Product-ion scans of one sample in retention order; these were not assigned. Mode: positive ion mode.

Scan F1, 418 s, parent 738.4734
```
738.4722 <100>
735.3878 <9>
736.3991 <8>
735.4833 <5>
736.4706 <4>
734.4403 <4>
735.9860 <3>
734.9371 <3>
184.0765 <2>
424.2654 <2>
421.2647 <2>
725.4890 <2>
500.6513 <2>
373.2723 <2>
```

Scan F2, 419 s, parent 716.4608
```
716.4620 <100>
713.4491 <9>
227.1261 <4>
634.4555 <4>
714.4810 <3>
325.2722 <3>
647.3394 <3>
417.2282 <2>
712.9436 <2>
714.5764 <1>
712.4417 <1>
291.1347 <1>
321.2319 <1>
280.1552 <1>
```

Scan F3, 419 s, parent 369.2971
```
369.2951 <100>
187.1571 <11>
292.3200 <11>
95.0634 <10>
239.1775 <9>
161.1380 <9>
96.9554 <8>
367.2426 <8>
205.0754 <8>
255.2079 <8>
201.7656 <8>
350.1975 <7>
367.1435 <7>
151.1124 <7>
```

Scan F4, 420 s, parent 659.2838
```
659.2831 <100>
657.4393 <62>
656.4641 <49>
636.0810 <43>
391.2494 <31>
194.0976 <30>
311.2365 <25>
347.2135 <25>
543.3224 <24>
317.1772 <24>
318.1696 <21>
489.3145 <21>
458.2963 <20>
153.0853 <20>
```

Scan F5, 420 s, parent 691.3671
```
691.3682 <100>
571.4201 <17>
689.4542 <7>
142.9375 <5>
572.4170 <5>
239.0842 <5>
283.1120 <4>
379.2449 <4>
689.4050 <4>
265.0965 <4>
688.4597 <4>
335.2156 <3>
277.1511 <3>
317.1642 <3>
```

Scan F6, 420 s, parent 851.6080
```
851.6066 <100>
849.5453 <2>
563.3781 <1>
848.5400 <1>
184.0787 <1>
780.4182 <1>
227.1180 <1>
273.1721 <1>
847.5698 <1>
447.2901 <1>
169.1038 <1>
477.3318 <1>
```

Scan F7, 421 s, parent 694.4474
```
694.4476 <100>
691.3671 <40>
692.3689 <20>
691.4658 <6>
692.4849 <2>
690.4248 <2>
201.1519 <1>
221.1403 <1>
675.4180 <1>
233.1574 <1>
227.1344 <1>
267.1181 <1>
692.6613 <1>
674.4411 <1>
```

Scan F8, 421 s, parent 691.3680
```
691.3691 <100>
571.4210 <16>
689.4579 <14>
572.4197 <8>
142.9388 <6>
309.1265 <5>
573.4268 <4>
687.4452 <4>
265.1046 <4>
631.4388 <4>
287.1517 <3>
611.4059 <3>
545.3477 <3>
446.7524 <3>
```

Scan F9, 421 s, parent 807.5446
```
807.5435 <100>
803.4847 <9>
805.5261 <9>
804.4879 <9>
184.0728 <6>
227.1259 <6>
805.5382 <6>
551.3039 <6>
804.5682 <6>
721.4587 <5>
227.1991 <5>
225.1803 <4>
805.0317 <4>
803.5404 <4>
```

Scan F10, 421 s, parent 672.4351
```
672.4351 <100>
669.4396 <3>
589.4250 <3>
670.4339 <2>
590.4376 <2>
191.9978 <1>
211.0963 <1>
533.3215 <1>
641.4368 <1>
646.3915 <1>
365.1367 <1>
670.1409 <1>
629.3893 <1>
642.4622 <1>
```

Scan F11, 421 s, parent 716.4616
```
716.4600 <100>
713.4590 <33>
633.4515 <27>
714.4643 <24>
401.2339 <19>
712.4258 <14>
647.3332 <13>
672.9318 <12>
680.4430 <11>
429.2490 <11>
603.3875 <11>
153.0902 <10>
419.2394 <10>
648.3470 <10>
```

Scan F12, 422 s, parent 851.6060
```
851.6048 <100>
849.5645 <3>
780.5431 <1>
848.5811 <1>
848.4911 <1>
107.0893 <1>
139.0746 <1>
147.1140 <1>
143.1041 <1>
744.4667 <1>
311.2268 <1>
93.0901 <1>
717.3932 <1>
313.2155 <1>
```

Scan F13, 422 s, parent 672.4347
```
672.4347 <100>
670.4299 <3>
669.4336 <2>
641.4336 <1>
589.4321 <1>
313.2713 <1>
347.2543 <1>
590.4243 <1>
669.4730 <1>
646.4089 <1>
668.9055 <1>
401.2380 <1>
257.2383 <1>
670.6863 <1>
```

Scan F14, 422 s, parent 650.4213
```
650.4216 <100>
647.4474 <3>
647.3394 <3>
648.4353 <3>
648.3402 <2>
648.9164 <2>
647.4061 <2>
646.7252 <2>
631.7017 <1>
517.3063 <1>
421.2495 <1>
335.2134 <1>
283.2635 <1>
647.0488 <1>
```

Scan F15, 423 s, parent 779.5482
```
779.5458 <100>
659.4671 <30>
777.5114 <22>
391.2920 <9>
776.4897 <9>
374.2219 <8>
660.4658 <8>
142.9363 <8>
287.1454 <8>
291.1613 <8>
469.3376 <8>
775.4971 <8>
247.0929 <7>
200.1584 <7>
```

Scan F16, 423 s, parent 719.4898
```
719.4907 <100>
463.2506 <6>
716.4559 <3>
717.4647 <2>
650.4140 <2>
650.9349 <2>
715.4865 <2>
716.9550 <1>
107.0832 <1>
717.9537 <1>
651.4210 <1>
464.2538 <1>
173.0946 <1>
463.3583 <1>
```

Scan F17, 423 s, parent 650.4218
```
650.4214 <100>
647.4318 <4>
647.4563 <3>
647.3393 <2>
648.4286 <2>
283.2596 <1>
631.3941 <1>
646.3954 <1>
363.2100 <1>
646.4310 <1>
647.8982 <1>
337.1086 <1>
648.3357 <1>
647.0639 <1>
```

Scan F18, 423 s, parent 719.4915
```
719.4907 <100>
463.2464 <6>
717.4870 <5>
650.4200 <4>
650.9329 <3>
716.4810 <3>
402.2315 <2>
404.2567 <2>
407.2649 <2>
465.2500 <2>
375.2025 <2>
529.3192 <2>
645.4362 <2>
417.2221 <2>
```

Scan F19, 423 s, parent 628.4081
```
628.4080 <100>
626.3951 <2>
626.4445 <2>
625.4186 <2>
97.0982 <1>
317.1710 <1>
607.3843 <1>
447.3119 <1>
481.2711 <1>
609.4485 <1>
625.3720 <1>
427.3430 <1>
186.1218 <1>
321.2448 <1>
```

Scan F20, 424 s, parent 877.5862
```
877.5846 <100>
875.5643 <6>
873.5497 <5>
184.0714 <3>
765.5687 <3>
123.0805 <2>
874.5979 <2>
492.2611 <2>
595.3348 <2>
700.4404 <2>
239.0953 <2>
436.2435 <2>
249.2326 <2>
395.2791 <2>
```

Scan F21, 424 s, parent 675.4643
```
675.4639 <100>
672.4344 <8>
673.4385 <7>
419.2246 <3>
672.9391 <2>
641.4469 <2>
279.1627 <2>
661.4616 <1>
227.1272 <1>
313.2915 <1>
353.2029 <1>
375.1920 <1>
405.2172 <1>
184.0733 <1>
```

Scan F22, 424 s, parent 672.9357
```
672.9352 <100>
671.4350 <42>
284.2628 <15>
670.4153 <14>
669.4382 <13>
419.2271 <10>
670.5034 <10>
313.2735 <9>
283.2649 <9>
171.1016 <9>
670.9156 <9>
628.4072 <9>
549.3565 <9>
183.1038 <9>
```

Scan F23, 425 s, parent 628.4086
```
628.4073 <100>
625.3893 <3>
624.8849 <2>
625.4377 <1>
529.3651 <1>
389.2509 <1>
626.8792 <1>
626.3882 <1>
563.3745 <1>
177.1133 <1>
334.1711 <1>
333.1635 <1>
626.3299 <1>
417.2741 <1>
```

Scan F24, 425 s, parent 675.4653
```
675.4650 <100>
673.4517 <4>
672.4335 <4>
606.8893 <3>
419.2260 <2>
641.4485 <2>
672.9294 <2>
365.1355 <2>
377.2247 <1>
642.4140 <1>
563.4036 <1>
529.3120 <1>
583.0093 <1>
642.1454 <1>
```

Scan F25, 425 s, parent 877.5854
```
877.5822 <100>
875.5849 <14>
595.3276 <9>
874.5539 <6>
227.1255 <5>
769.6624 <5>
321.1807 <5>
874.5719 <5>
225.1046 <5>
163.0772 <4>
517.0839 <4>
533.3392 <4>
642.4086 <4>
873.5770 <4>
```

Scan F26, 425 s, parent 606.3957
```
606.3943 <100>
603.3918 <5>
603.4268 <4>
604.4011 <2>
604.4493 <2>
283.2625 <1>
603.6871 <1>
337.2029 <1>
409.2941 <1>
595.8976 <1>
495.3125 <1>
604.8775 <1>
331.1920 <1>
306.7353 <1>
```

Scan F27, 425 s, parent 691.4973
```
691.4952 <100>
689.4509 <15>
295.1595 <4>
379.2164 <3>
249.1526 <3>
421.2114 <3>
607.4285 <3>
687.4308 <3>
317.1666 <3>
688.4343 <3>
437.2160 <2>
105.0781 <2>
389.2298 <2>
612.9272 <2>
```

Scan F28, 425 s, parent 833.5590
```
833.5590 <100>
184.0739 <2>
831.5141 <2>
551.3032 <2>
353.1954 <2>
447.2703 <2>
463.3457 <2>
307.1429 <2>
830.5676 <2>
552.3159 <2>
830.5330 <1>
489.3242 <1>
629.3859 <1>
226.9980 <1>
```

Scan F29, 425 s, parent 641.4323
```
641.4331 <100>
606.3961 <36>
606.8992 <27>
639.4114 <11>
607.3983 <8>
607.8958 <5>
639.4592 <5>
638.3919 <5>
608.4020 <3>
616.7041 <3>
638.4556 <3>
453.3152 <3>
331.2206 <3>
345.1977 <2>
```

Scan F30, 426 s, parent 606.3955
```
606.3959 <100>
603.4441 <4>
283.2614 <3>
604.4391 <2>
604.3922 <2>
602.8625 <1>
223.0991 <1>
365.1258 <1>
378.2181 <1>
409.2653 <1>
543.3528 <1>
323.1378 <1>
284.2614 <1>
305.1722 <1>
```

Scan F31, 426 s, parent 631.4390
```
631.4393 <100>
628.4094 <13>
629.4097 <8>
628.9081 <8>
375.2020 <4>
333.1624 <3>
621.4086 <2>
505.3306 <2>
463.2303 <2>
249.1503 <2>
331.1806 <1>
628.6041 <1>
419.2110 <1>
161.1328 <1>
```

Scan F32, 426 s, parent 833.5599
```
833.5602 <100>
831.5303 <8>
831.5153 <6>
509.3447 <4>
831.6162 <4>
449.3112 <4>
133.1008 <4>
323.1457 <4>
325.1380 <4>
235.1259 <4>
831.0796 <4>
393.2853 <4>
276.1983 <3>
125.0606 <3>
```

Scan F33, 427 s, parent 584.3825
```
584.3833 <100>
582.3845 <1>
581.3578 <1>
581.3960 <1>
441.2516 <1>
317.1696 <1>
517.3238 <1>
165.0973 <1>
261.1462 <1>
421.2638 <1>
580.8384 <1>
265.1410 <1>
581.7059 <1>
581.4351 <1>
```

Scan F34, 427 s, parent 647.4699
```
647.4711 <100>
645.4243 <7>
613.8905 <4>
105.0659 <3>
345.2010 <2>
598.3831 <2>
644.4587 <2>
645.4944 <2>
251.1703 <2>
315.1545 <2>
377.2192 <2>
347.1635 <2>
201.1304 <2>
213.1699 <2>
```

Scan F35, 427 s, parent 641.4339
```
641.4340 <100>
606.3920 <35>
606.8929 <18>
639.4597 <14>
607.3979 <8>
639.4033 <7>
345.2051 <5>
638.4258 <5>
637.4034 <5>
639.5879 <4>
607.8904 <3>
347.2191 <3>
639.5492 <3>
638.3011 <3>
```

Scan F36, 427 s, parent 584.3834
```
584.3827 <100>
580.8715 <1>
581.3831 <1>
125.0962 <1>
237.1031 <1>
421.2581 <1>
195.1046 <1>
567.4319 <1>
231.1063 <1>
568.4481 <1>
331.1756 <1>
95.0867 <1>
543.2872 <1>
242.1762 <1>
```

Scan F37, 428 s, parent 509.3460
```
509.3483 <100>
197.0797 <52>
507.3688 <44>
507.3266 <37>
105.0728 <25>
191.1812 <19>
467.3545 <18>
109.1027 <17>
145.1000 <17>
123.1148 <17>
313.2775 <16>
207.0938 <16>
253.1043 <16>
159.1212 <15>
```

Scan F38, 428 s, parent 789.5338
```
789.5333 <100>
507.2719 <9>
489.2813 <8>
787.5283 <6>
573.6992 <5>
184.0710 <4>
786.5298 <4>
461.2542 <4>
788.0103 <4>
787.0073 <4>
131.1133 <4>
193.1032 <4>
295.1728 <4>
251.1499 <4>
```

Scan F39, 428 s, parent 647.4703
```
647.4688 <100>
645.4519 <11>
645.4157 <11>
123.1192 <8>
559.3769 <7>
347.1454 <6>
250.1096 <6>
122.1173 <5>
391.8910 <5>
629.4096 <5>
233.0360 <5>
644.4308 <5>
387.1774 <5>
91.0544 <4>
```

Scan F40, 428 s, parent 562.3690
```
562.3706 <100>
559.4178 <7>
560.4169 <4>
283.2639 <2>
166.0826 <1>
289.1755 <1>
226.9534 <1>
261.1444 <1>
399.3346 <1>
135.1191 <1>
377.2021 <1>
223.1469 <1>
467.3401 <1>
187.2415 <1>
```

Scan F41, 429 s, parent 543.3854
```
543.3862 <100>
540.3531 <17>
540.8585 <13>
541.3572 <11>
287.1469 <2>
541.8743 <2>
541.8443 <2>
112.0451 <2>
198.0987 <2>
254.0683 <2>
467.3304 <2>
507.3355 <2>
269.1351 <2>
173.0004 <2>
```

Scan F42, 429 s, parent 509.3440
```
509.3434 <100>
197.0783 <15>
313.2746 <9>
314.2786 <6>
253.1027 <5>
507.3671 <5>
335.2558 <5>
109.0657 <4>
257.2456 <4>
287.9905 <4>
203.1762 <4>
143.0874 <3>
181.1286 <3>
91.0276 <3>
```

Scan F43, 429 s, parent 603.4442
```
603.4420 <100>
246.1574 <7>
542.3443 <6>
430.2170 <5>
601.3650 <4>
274.1393 <4>
483.3171 <4>
601.4127 <4>
317.1776 <4>
246.1462 <3>
201.1260 <3>
219.1350 <3>
291.1341 <3>
228.1386 <3>
```

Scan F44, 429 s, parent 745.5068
```
745.5044 <100>
743.4890 <8>
463.2542 <6>
743.4402 <6>
333.2104 <5>
742.4643 <5>
445.2715 <5>
210.1769 <4>
727.4666 <4>
405.3407 <4>
503.3169 <4>
741.4544 <4>
124.0851 <4>
501.3469 <4>
```

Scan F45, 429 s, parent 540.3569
```
540.3553 <100>
538.3583 <3>
537.3710 <2>
538.3891 <2>
144.0763 <2>
245.1369 <2>
313.2754 <1>
528.4225 <1>
501.3246 <1>
497.3077 <1>
333.2364 <1>
465.3190 <1>
173.0972 <1>
175.0860 <1>
```

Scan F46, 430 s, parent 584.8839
```
584.8827 <100>
583.3822 <59>
516.3246 <33>
423.2371 <15>
149.0972 <14>
261.1503 <14>
421.2571 <14>
355.2423 <13>
125.0928 <13>
567.4020 <12>
250.1102 <12>
581.3526 <11>
409.3541 <11>
564.4099 <11>
```

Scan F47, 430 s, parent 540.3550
```
540.3566 <100>
538.3451 <4>
537.3724 <4>
537.3229 <3>
313.2739 <2>
537.3302 <2>
227.1265 <2>
421.2598 <1>
345.2205 <1>
377.2977 <1>
537.8532 <1>
179.1003 <1>
271.2793 <1>
195.1208 <1>
```

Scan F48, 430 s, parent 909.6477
```
909.6490 <100>
509.3453 <2>
907.6016 <2>
907.5843 <1>
371.2336 <1>
906.6179 <1>
906.5547 <1>
905.5670 <1>
233.0870 <1>
680.3811 <1>
703.4778 <1>
211.1016 <1>
597.3274 <1>
441.2254 <1>
```

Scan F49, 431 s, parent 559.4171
```
559.4156 <100>
301.2095 <13>
313.2723 <6>
349.2893 <3>
557.3886 <3>
121.1017 <3>
121.0623 <3>
347.2560 <2>
557.3350 <2>
340.4084 <2>
131.1380 <2>
265.1470 <2>
556.8057 <2>
119.0816 <2>
```

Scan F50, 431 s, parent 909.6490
```
909.6484 <100>
907.6111 <2>
523.3635 <1>
521.3454 <1>
505.3454 <1>
907.5688 <1>
509.3432 <1>
907.6671 <1>
521.3783 <1>
905.5873 <1>
510.3422 <1>
906.5357 <1>
107.0832 <1>
441.2253 <1>
```

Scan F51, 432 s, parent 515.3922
```
515.3906 <100>
257.2464 <4>
175.1085 <3>
344.1817 <2>
95.0824 <2>
109.0969 <2>
159.1272 <2>
108.0836 <2>
456.3074 <2>
510.7456 <2>
119.0882 <2>
513.3625 <2>
135.1152 <1>
390.3291 <1>
```

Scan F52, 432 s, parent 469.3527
```
466.8227 <100>
466.3171 <81>
467.8265 <47>
467.3194 <45>
161.0924 <29>
160.0391 <21>
263.9151 <20>
66.9833 <18>
191.1688 <17>
131.0868 <17>
418.7906 <17>
215.1316 <16>
257.1523 <16>
450.3991 <16>
```

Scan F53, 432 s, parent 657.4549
```
657.4559 <100>
655.4340 <7>
518.3402 <6>
654.4575 <6>
177.0863 <5>
361.2320 <5>
655.9030 <5>
111.0507 <4>
213.8235 <4>
359.2134 <4>
144.0764 <4>
376.2096 <4>
399.2744 <4>
133.0978 <4>
```

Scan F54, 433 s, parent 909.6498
```
909.6495 <100>
521.3515 <1>
906.5914 <1>
907.6043 <1>
435.2269 <1>
```

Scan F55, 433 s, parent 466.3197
```
466.3200 <100>
463.3401 <2>
464.3347 <2>
153.0896 <1>
463.3062 <1>
137.1631 <1>
133.0030 <1>
203.1736 <1>
133.0879 <1>
192.1079 <1>
286.2789 <1>
385.9689 <1>
451.3142 <1>
423.2670 <1>
```

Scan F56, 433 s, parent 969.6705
```
969.6708 <100>
967.5721 <3>
966.6581 <3>
967.6400 <2>
615.4223 <2>
965.6073 <2>
523.3585 <2>
966.5876 <2>
505.3517 <2>
521.3429 <2>
821.5167 <2>
535.3595 <2>
283.1085 <2>
324.6865 <2>
```

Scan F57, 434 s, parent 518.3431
```
518.3430 <100>
515.3921 <46>
209.0790 <42>
516.3916 <25>
313.2726 <10>
189.0935 <8>
210.0786 <7>
265.1033 <7>
481.8082 <6>
503.3306 <6>
138.1430 <6>
174.0721 <5>
177.0864 <5>
249.0696 <5>
```

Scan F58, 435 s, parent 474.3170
```
474.3155 <100>
471.3626 <27>
472.3685 <19>
407.2772 <3>
471.3094 <2>
110.1108 <2>
321.2486 <2>
155.0920 <1>
471.5663 <1>
167.1425 <1>
302.9199 <1>
456.3653 <1>
195.0998 <1>
208.1021 <1>
```

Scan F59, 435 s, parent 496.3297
```
496.3280 <100>
493.3443 <14>
483.3682 <11>
245.1325 <10>
494.3562 <8>
351.2159 <7>
123.0810 <6>
313.2768 <6>
481.3422 <6>
125.1094 <6>
227.1305 <6>
107.0874 <6>
209.1217 <5>
276.2083 <5>
```

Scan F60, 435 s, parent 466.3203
```
466.3194 <100>
203.1831 <9>
313.2614 <8>
306.2220 <7>
164.1091 <7>
283.2557 <7>
169.0556 <6>
195.0683 <6>
353.2591 <6>
153.0536 <6>
191.1260 <6>
279.2438 <6>
463.3845 <6>
464.3366 <6>
```

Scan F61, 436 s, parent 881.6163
```
881.6168 <100>
879.5994 <3>
878.5678 <2>
193.1170 <1>
877.6140 <1>
877.5736 <1>
878.6144 <1>
383.3126 <1>
523.3524 <1>
149.0886 <1>
479.3371 <1>
211.0944 <1>
381.2036 <1>
209.1188 <1>
```

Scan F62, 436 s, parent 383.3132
```
383.3141 <100>
88.9827 <11>
154.9922 <11>
197.0786 <11>
93.0792 <10>
183.1093 <9>
210.1264 <9>
180.0011 <9>
158.9768 <8>
142.9900 <8>
296.2427 <8>
188.0121 <8>
247.1962 <8>
127.9829 <7>
```

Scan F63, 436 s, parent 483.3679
```
481.3534 <100>
483.3669 <31>
217.1366 <15>
107.0840 <15>
98.9865 <15>
124.9973 <15>
171.1033 <15>
481.8079 <14>
231.1272 <14>
131.0845 <13>
137.0931 <13>
173.0267 <13>
173.0999 <13>
172.0993 <12>
```

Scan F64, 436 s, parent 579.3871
```
579.3850 <100>
267.1184 <17>
577.3972 <9>
576.3901 <8>
313.2723 <8>
323.1517 <7>
195.0929 <6>
268.1248 <5>
150.1956 <4>
463.2986 <4>
155.1118 <4>
332.1494 <4>
265.1556 <3>
109.0641 <3>
```

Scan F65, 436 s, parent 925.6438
```
925.6416 <100>
922.0079 <42>
523.3577 <27>
524.3672 <23>
923.5898 <13>
521.3432 <13>
923.0162 <12>
480.3417 <10>
522.3423 <10>
789.9951 <8>
211.0961 <8>
313.2690 <8>
677.9768 <7>
923.6374 <7>
```

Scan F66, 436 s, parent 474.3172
```
474.3140 <100>
195.0992 <40>
319.2201 <26>
472.3688 <25>
471.3590 <20>
320.2405 <14>
257.1683 <14>
163.1509 <14>
233.1116 <12>
439.0016 <11>
363.1912 <11>
147.1189 <11>
249.1385 <11>
252.0661 <10>
```

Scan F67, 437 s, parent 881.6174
```
881.6154 <100>
523.3560 <7>
525.3636 <5>
879.5822 <5>
879.6272 <4>
383.3119 <4>
545.3411 <3>
533.3668 <3>
878.4720 <3>
479.3219 <3>
878.5797 <3>
331.1934 <2>
579.3133 <2>
171.1110 <2>
```

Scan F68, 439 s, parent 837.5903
```
837.5883 <100>
835.5319 <2>
835.5803 <2>
523.3617 <2>
834.5191 <2>
834.5922 <2>
213.1261 <1>
835.7745 <1>
337.1122 <1>
56.0764 <1>
274.1693 <1>
388.2493 <1>
820.5382 <1>
135.1209 <1>
```

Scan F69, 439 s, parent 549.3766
```
549.3741 <100>
339.2856 <23>
211.0928 <17>
547.3604 <17>
546.3367 <14>
233.0757 <10>
304.1563 <9>
233.1114 <8>
471.3717 <8>
234.0839 <8>
197.1538 <7>
255.1629 <7>
279.1969 <7>
309.1988 <7>
```

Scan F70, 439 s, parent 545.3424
```
545.3387 <100>
233.0736 <69>
543.3798 <62>
211.0958 <48>
289.0996 <42>
301.2073 <28>
215.0614 <21>
267.1157 <19>
311.1495 <17>
133.0877 <15>
209.0781 <15>
293.8787 <15>
137.0953 <15>
247.2472 <14>
```

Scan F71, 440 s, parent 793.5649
```
793.5649 <100>
791.5244 <2>
791.4417 <1>
791.0150 <1>
723.4889 <1>
507.3627 <1>
237.1395 <1>
```

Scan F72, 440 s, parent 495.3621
```
495.3565 <100>
150.9862 <6>
165.1048 <5>
168.1131 <5>
261.1120 <5>
125.0639 <5>
140.0755 <5>
451.3196 <5>
192.1381 <5>
314.2794 <5>
389.2415 <5>
107.0832 <5>
414.9173 <5>
177.1260 <5>
```

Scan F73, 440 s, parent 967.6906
```
967.6891 <100>
495.3643 <25>
496.3678 <9>
521.3410 <5>
523.3558 <5>
965.6807 <4>
963.6635 <4>
491.3340 <3>
449.3240 <3>
965.6231 <2>
965.5581 <2>
449.3573 <2>
497.3787 <2>
183.0957 <2>
```

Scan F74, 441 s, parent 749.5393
```
749.5396 <100>
747.4905 <1>
287.1581 <1>
447.2794 <1>
```

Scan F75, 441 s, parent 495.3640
```
493.3416 <100>
239.1272 <82>
456.3017 <70>
125.0930 <69>
227.2139 <62>
155.0698 <57>
466.1583 <54>
325.6618 <53>
321.1559 <51>
203.1746 <50>
320.3262 <50>
331.2127 <50>
479.3931 <50>
346.1751 <47>
```

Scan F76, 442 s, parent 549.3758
```
549.3762 <100>
547.3640 <28>
267.1164 <6>
105.0700 <5>
339.2829 <4>
251.1389 <4>
193.1733 <4>
129.1058 <4>
383.3403 <4>
489.3246 <4>
188.0968 <4>
546.8383 <4>
174.1298 <4>
152.0438 <4>
```

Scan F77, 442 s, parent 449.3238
```
449.3242 <100>
253.2673 <5>
156.1818 <5>
131.0950 <5>
184.1990 <5>
219.1427 <5>
381.3184 <4>
96.1074 <4>
199.1444 <4>
369.1305 <4>
402.2444 <4>
254.1637 <4>
117.0723 <4>
136.0915 <4>
```

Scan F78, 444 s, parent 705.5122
```
705.5126 <100>
703.4894 <2>
403.2458 <2>
670.9904 <2>
701.4888 <1>
549.3854 <1>
571.4101 <1>
425.2249 <1>
505.2736 <1>
702.4567 <1>
193.0932 <1>
365.1287 <1>
481.2715 <1>
691.4495 <1>
```

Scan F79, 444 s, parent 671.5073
```
671.5065 <100>
669.4457 <7>
669.9437 <6>
401.2404 <5>
107.0854 <4>
668.4269 <3>
177.9794 <3>
515.3164 <3>
261.1476 <3>
313.2764 <3>
647.4541 <3>
630.3797 <3>
540.8608 <2>
155.1045 <2>
```

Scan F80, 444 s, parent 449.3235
```
449.3244 <100>
155.0698 <14>
235.1779 <12>
113.0621 <10>
165.0897 <9>
384.1740 <9>
103.9520 <9>
118.9560 <9>
187.9986 <9>
249.1512 <8>
370.3166 <8>
146.1029 <8>
173.0948 <8>
217.1573 <8>
```

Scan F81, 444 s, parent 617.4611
```
617.4600 <100>
615.4111 <2>
317.1747 <2>
597.3729 <1>
597.7205 <1>
614.4199 <1>
319.2238 <1>
318.1790 <1>
598.0460 <1>
319.1855 <1>
514.1403 <1>
```

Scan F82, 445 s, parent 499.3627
```
499.3642 <100>
496.3463 <32>
496.8398 <26>
495.8411 <17>
95.0808 <13>
495.3194 <10>
412.8586 <10>
350.8378 <8>
123.1125 <8>
430.2671 <8>
495.3525 <8>
497.3395 <8>
244.0705 <8>
444.8838 <8>
```

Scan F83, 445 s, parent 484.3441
```
429.2828 <100>
481.3530 <74>
233.1136 <69>
427.3105 <63>
173.1565 <60>
481.3815 <57>
484.3493 <56>
325.2709 <54>
369.2598 <53>
265.2545 <50>
445.3243 <49>
371.2415 <49>
292.1602 <48>
59.9828 <46>
```

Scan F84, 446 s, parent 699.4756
```
699.4752 <100>
697.4698 <11>
401.2312 <7>
696.4789 <6>
443.2309 <4>
445.2572 <3>
695.9352 <3>
542.4365 <3>
483.3692 <3>
697.5477 <3>
697.9641 <3>
362.9375 <3>
259.1704 <3>
455.3695 <3>
```

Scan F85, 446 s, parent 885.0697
```
885.0695 <100>
883.5448 <23>
882.5782 <15>
881.5815 <14>
880.6020 <10>
881.5698 <8>
880.5312 <7>
436.3768 <7>
836.0173 <6>
151.0743 <6>
719.0409 <6>
882.8842 <6>
203.0783 <6>
537.3056 <6>
```

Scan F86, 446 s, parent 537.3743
```
537.3754 <100>
225.1078 <16>
535.3801 <15>
535.3523 <14>
313.2763 <13>
495.7355 <7>
123.1191 <7>
275.2079 <6>
517.3888 <6>
175.0784 <6>
96.0898 <6>
121.1041 <6>
281.0612 <6>
450.3362 <6>
```

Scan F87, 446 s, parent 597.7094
```
597.7083 <100>
595.4042 <39>
595.3724 <35>
299.1610 <19>
531.3632 <18>
133.0859 <16>
461.3069 <15>
515.3870 <14>
135.0820 <14>
165.1050 <14>
573.0304 <13>
158.9769 <13>
307.3000 <13>
595.4843 <13>
```

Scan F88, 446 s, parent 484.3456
```
440.3126 <100>
481.3814 <96>
482.3638 <70>
125.0908 <61>
117.0464 <59>
413.3637 <58>
231.1934 <57>
116.1167 <55>
173.1582 <55>
187.1516 <54>
481.4198 <53>
175.1357 <52>
153.0901 <50>
247.2394 <50>
```

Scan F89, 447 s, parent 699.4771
```
699.4755 <100>
697.4720 <10>
401.2306 <10>
696.4626 <4>
695.4731 <3>
493.3437 <3>
361.1829 <3>
163.0750 <2>
540.4508 <2>
403.2475 <2>
149.1376 <2>
631.4993 <2>
399.2037 <2>
635.3982 <2>
```

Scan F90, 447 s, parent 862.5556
```
862.5560 <100>
859.5554 <15>
860.5918 <11>
860.5467 <10>
226.9535 <5>
747.5862 <5>
425.3771 <5>
393.2110 <5>
793.4443 <5>
860.0297 <5>
846.5040 <5>
619.4392 <4>
841.2011 <4>
253.1284 <4>
```

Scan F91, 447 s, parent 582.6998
```
582.7003 <100>
179.1035 <11>
457.3223 <10>
226.9535 <10>
580.4204 <9>
579.3790 <9>
117.0745 <8>
183.0639 <8>
488.8839 <8>
467.8004 <8>
491.2920 <8>
113.1109 <8>
295.1627 <8>
567.6096 <7>
```

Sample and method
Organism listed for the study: Homo sapiens
Instrument: maXis
Preparation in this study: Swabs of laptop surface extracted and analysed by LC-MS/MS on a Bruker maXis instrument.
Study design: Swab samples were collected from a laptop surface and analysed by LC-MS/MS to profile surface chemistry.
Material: laptop surface swab
Setting: laptop surface
Study: laptop v3
Repository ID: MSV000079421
